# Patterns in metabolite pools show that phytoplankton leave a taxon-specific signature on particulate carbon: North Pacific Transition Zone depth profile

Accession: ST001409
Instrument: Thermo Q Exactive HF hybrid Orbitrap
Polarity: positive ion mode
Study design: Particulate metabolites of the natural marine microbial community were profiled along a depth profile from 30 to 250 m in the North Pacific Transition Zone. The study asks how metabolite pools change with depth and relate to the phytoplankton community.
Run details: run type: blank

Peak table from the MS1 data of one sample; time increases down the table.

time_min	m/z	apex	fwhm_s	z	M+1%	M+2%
8.47	193.083	5.1e4	12	-	-	-
8.47	868.344	5.1e4	18	-	-	-
8.47	164.101	4.9e4	14	-	-	-
8.47	398.994	4.6e4	23	-	-	-
8.47	382.201	4.3e4	7	-	-	-
8.49	132.965	1.1e5	56	-	-	-
8.49	183.161	1.0e5	85	-	-	-
8.49	120.933	7.7e4	12	-	-	-
8.50	62.019	2.2e5	12	-	-	-
8.50	447.160	1.4e5	14	-	-	-
8.50	106.009	1.2e5	13	-	-	-
8.50	467.147	1.1e5	14	-	-	-
8.50	62.982	6.5e4	107	-	-	-
8.50	63.027	5.9e4	12	-	-	-
8.50	188.128	5.8e4	35	-	-	-
8.50	275.104	4.9e4	23	-	-	-
8.50	225.124	4.7e4	4	-	-	-
8.50	110.080	4.1e4	15	-	-	-
8.52	332.120	1.7e5	10	-	-	-
8.52	658.251	1.4e5	31	-	-	-
8.52	867.341	1.2e5	30	-	-	-
8.52	258.132	1.0e5	11	-	-	-
8.52	163.076	5.5e4	12	-	-	-
8.52	446.865	5.3e4	4	-	-	-
8.52	370.234	5.2e4	46	-	-	-
8.52	299.160	4.7e4	5	-	-	-
8.52	232.138	4.6e4	9	-	-	-
8.52	579.277	4.5e4	4	-	-	-
8.53	445.667	1.7e5	29	-	-	-
8.53	461.139	1.2e5	11	-	-	-
8.53	103.022	1.1e5	13	-	-	-
8.53	456.156	1.1e5	8	-	-	-
8.53	134.071	7.8e4	74	-	-	-
8.53	498.147	7.1e4	12	-	-	-
8.53	147.121	6.7e4	4	-	-	-
8.53	217.108	6.0e4	136	-	-	-
8.53	126.092	5.6e4	54	-	-	-
8.53	115.095	5.4e4	49	-	-	-
8.53	144.113	5.2e4	21	-	-	-
8.53	214.119	4.5e4	17	-	-	-
8.55	61.011	2.1e5	12	-	-	-
8.55	425.178	1.7e5	22	-	-	-
8.55	120.689	1.6e5	10	-	-	-
8.55	121.377	1.5e5	12	-	-	-
8.55	167.062	1.5e5	12	-	-	-
8.55	132.138	7.1e4	81	-	-	-
8.55	190.050	6.9e4	22	-	-	-
8.55	196.108	5.8e4	28	-	-	-
8.55	77.043	5.7e4	10	-	-	-
8.55	133.105	4.5e4	45	-	-	-
8.56	224.128	1.7e5	81	-	-	-
8.56	143.014	1.4e5	12	-	-	-
8.56	128.954	1.3e5	18	-	-	-
8.56	340.123	1.1e5	32	2	50	-
8.56	227.514	9.3e4	30	-	-	-
8.56	166.975	9.2e4	15	-	-	-
8.56	171.076	7.7e4	20	-	-	-
8.56	147.977	7.6e4	66	-	-	-
8.56	552.210	7.2e4	11	-	-	-
8.56	124.076	7.1e4	92	-	-	-
8.56	179.085	6.2e4	11	-	-	-
8.56	290.035	5.9e4	16	-	-	-
8.56	291.137	5.9e4	6	-	-	-
8.56	356.280	5.1e4	50	-	-	-
8.56	204.124	4.6e4	54	-	-	-
8.56	60.064	4.4e4	4	-	-	-
8.58	166.058	1.8e5	15	-	-	-
8.58	212.033	1.3e5	38	-	-	-
8.58	656.754	1.2e5	9	-	-	-
8.58	148.047	1.1e5	13	-	-	-
8.58	354.102	8.5e4	10	-	-	-
8.58	200.103	5.7e4	13	-	-	-
8.58	153.066	4.8e4	37	-	-	-
8.58	143.154	4.4e4	61	-	-	-
8.58	194.129	3.4e4	5	-	-	-
8.59	109.102	7.1e4	28	-	-	-
8.59	243.149	6.8e4	92	-	-	-
8.59	126.055	6.1e4	79	-	-	-
8.59	222.149	4.6e4	11	-	-	-
8.61	85.029	1.8e5	14	-	-	-
8.61	217.020	1.7e5	9	-	-	-
8.61	162.101	1.2e5	12	-	-	-
8.61	578.274	1.1e5	77	-	-	-
8.61	442.157	9.0e4	22	-	-	-
8.61	602.663	8.5e4	5	-	-	-
8.61	133.032	6.0e4	8	-	-	-
8.61	216.080	5.3e4	4	-	-	-
8.61	149.071	4.4e4	52	-	-	-
8.61	216.124	3.8e4	4	-	-	-
8.62	488.178	2.3e5	7	1	22	-
8.62	422.184	4.6e4	49	-	-	-
8.62	131.163	4.2e4	62	-	-	-
8.62	323.175	4.0e4	13	-	-	-
8.62	374.101	3.8e4	6	-	-	-
8.64	758.160	6.7e4	5	-	-	-
8.64	760.158	6.0e4	5	-	-	-
8.64	204.087	5.9e4	33	-	-	-
8.64	142.061	5.4e4	22	-	-	-
8.65	161.094	9.3e4	6	-	-	-
8.65	497.118	9.0e4	6	-	-	-
